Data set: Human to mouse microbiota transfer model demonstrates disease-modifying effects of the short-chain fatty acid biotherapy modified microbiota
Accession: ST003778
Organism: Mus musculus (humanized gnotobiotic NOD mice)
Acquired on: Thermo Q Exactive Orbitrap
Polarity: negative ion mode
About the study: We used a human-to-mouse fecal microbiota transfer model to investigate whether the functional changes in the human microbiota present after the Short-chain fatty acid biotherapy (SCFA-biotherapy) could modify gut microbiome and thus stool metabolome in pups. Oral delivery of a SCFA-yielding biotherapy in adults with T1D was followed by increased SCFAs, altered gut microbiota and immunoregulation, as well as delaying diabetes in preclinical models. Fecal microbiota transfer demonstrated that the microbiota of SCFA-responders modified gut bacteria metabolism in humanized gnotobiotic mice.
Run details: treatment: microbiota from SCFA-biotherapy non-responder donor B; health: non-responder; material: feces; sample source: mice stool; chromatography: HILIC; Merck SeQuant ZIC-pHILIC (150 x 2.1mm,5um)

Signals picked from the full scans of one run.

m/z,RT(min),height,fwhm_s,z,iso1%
145.0617,13.11,5.7e5,25,-,-
165.0288,13.11,3.8e5,35,-,-
281.0877,13.12,2.6e6,36,1,11
296.0864,13.12,9.2e5,22,-,-
246.0441,13.12,5.3e5,19,1,25
230.0906,13.12,2.9e5,36,-,-
161.0565,13.12,2.7e5,27,-,-
201.0401,13.14,1.3e6,24,-,-
488.3081,13.14,4.3e5,90,-,-
450.1251,13.14,3.8e5,23,-,-
159.0662,13.14,2.8e5,49,-,-
216.0511,13.15,1.8e6,35,1,11
164.0389,13.15,8.1e5,18,-,-
275.1081,13.15,8.0e5,22,-,-
275.0758,13.15,7.6e5,27,-,-
223.0225,13.15,2.8e5,12,-,-
330.1305,13.15,2.8e5,28,-,-
446.1884,13.15,2.6e5,56,-,-
405.0706,13.17,2.0e6,112,-,-
428.1425,13.17,1.3e6,27,1,28
182.9966,13.17,1.3e6,20,-,-
226.0719,13.17,6.0e5,46,-,-
234.0617,13.17,3.5e5,27,-,-
369.0819,13.17,3.5e5,23,-,-
165.0667,13.17,3.3e5,10,-,-
289.0920,13.19,4.5e5,33,-,-
256.0594,13.19,4.0e5,15,-,-
300.0718,13.19,3.0e5,67,-,-
390.0782,13.20,1.1e6,25,-,-
343.1027,13.20,5.5e5,26,-,-
489.3024,13.20,4.9e5,89,-,-
311.0984,13.20,4.8e5,134,-,-
331.0805,13.20,3.7e5,41,-,-
293.0450,13.20,3.5e5,9,-,-
403.1029,13.20,3.3e5,15,-,-
87.0086,13.20,3.0e5,50,-,-
411.0578,13.22,6.6e5,17,-,-
272.1727,13.22,4.1e5,16,-,-
307.0663,13.22,2.7e5,34,-,-
317.0847,13.22,2.7e5,26,-,-
313.0987,13.23,7.5e5,47,-,-
677.2122,13.23,3.0e5,16,-,-
94.9805,13.25,2.0e6,8,-,-
391.0766,13.25,4.5e5,18,-,-
403.1463,13.25,3.0e5,21,-,-
244.0459,13.26,1.2e6,15,-,-
221.0124,13.26,4.4e5,15,-,-
279.0721,13.26,3.7e5,54,-,-
304.1035,13.28,1.6e6,83,1,11
256.0938,13.28,1.1e6,23,-,-
280.2360,13.28,5.5e5,40,-,-
386.1302,13.28,4.1e5,14,-,-
375.1308,13.28,3.2e5,17,-,-
314.0709,13.28,2.7e5,22,-,-
230.0668,13.29,1.5e6,102,1,10
173.0930,13.29,1.2e6,18,-,-
174.0770,13.29,1.1e6,16,-,-
359.0750,13.29,5.4e5,38,-,-
140.9655,13.29,4.5e5,147,-,-
195.0762,13.29,2.8e5,19,-,-
489.1463,13.31,5.9e5,37,-,-
170.9967,13.31,4.9e5,13,-,-
229.0350,13.31,3.7e5,38,-,-
201.1243,13.31,3.5e5,16,-,-
156.9430,13.32,9.7e5,149,-,-
377.1080,13.32,4.6e5,20,-,-
225.0603,13.32,3.1e5,43,-,-
247.0822,13.34,2.7e6,23,-,-
94.9804,13.34,2.1e6,5,-,-
372.2244,13.34,6.7e5,17,-,-
352.1249,13.34,3.7e5,26,-,-
309.1023,13.34,2.8e5,23,-,-
296.1066,13.34,2.7e5,24,-,-
251.0562,13.35,8.8e5,19,-,-
448.1082,13.35,7.3e5,17,-,-
115.0036,13.35,5.9e5,25,-,-
335.1227,13.35,5.7e5,16,-,-
244.1665,13.35,5.4e5,16,-,-
194.0324,13.35,4.4e5,25,-,-
461.1509,13.35,4.0e5,35,-,-
285.1090,13.35,3.3e5,37,-,-
809.2548,13.35,3.1e5,16,-,-
364.0491,13.37,5.4e5,24,-,-
431.1771,13.37,3.3e5,28,-,-
165.0597,13.37,3.1e5,8,-,-
308.0988,13.38,1.6e6,26,-,-
189.0767,13.38,7.5e5,36,-,-
248.0864,13.38,3.0e5,17,-,-
222.9918,13.40,2.9e5,16,-,-
335.0782,13.40,2.8e5,24,-,-
330.0813,13.40,2.7e5,36,-,-
94.9804,13.41,2.0e6,4,-,-
245.0777,13.41,1.2e6,26,1,12
137.9865,13.41,2.8e5,13,-,-
224.0563,13.43,2.1e6,48,-,-
257.1141,13.43,2.0e6,36,-,-
207.0297,13.43,1.4e6,16,1,15
318.1306,13.43,1.3e6,38,-,-
427.1280,13.43,9.5e5,19,-,-
285.0843,13.43,3.0e5,22,-,-
